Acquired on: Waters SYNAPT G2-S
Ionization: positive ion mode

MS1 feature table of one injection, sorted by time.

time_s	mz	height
473	273.184	8.1e3
473	786.353	7.9e3
473	207.117	7.4e3
473	213.127	7.3e3
473	747.395	7.2e3
473	217.122	7.1e3
473	243.137	7.0e3
473	736.361	7.0e3
473	358.238	6.9e3
473	181.101	6.9e3
473	121.065	6.7e3
473	105.070	6.5e3
473	221.117	6.3e3
473	166.076	6.3e3
473	217.158	6.3e3
473	1150.549	6.2e3
473	239.142	6.1e3
473	596.240	6.0e3
473	170.072	5.9e3
473	193.101	5.9e3
473	171.080	5.9e3
473	265.216	5.8e3
473	154.077	5.7e3
473	247.205	5.5e3
473	376.190	5.5e3
473	243.174	5.4e3
473	163.111	5.2e3
473	373.168	5.2e3
473	514.199	5.2e3
473	207.137	5.1e3
473	229.158	5.1e3
473	231.137	4.9e3
473	169.064	4.9e3
473	163.075	4.9e3
473	745.362	4.6e3
473	149.096	4.6e3
473	199.148	4.6e3
473	91.054	4.6e3
473	179.085	4.6e3
473	144.057	4.4e3
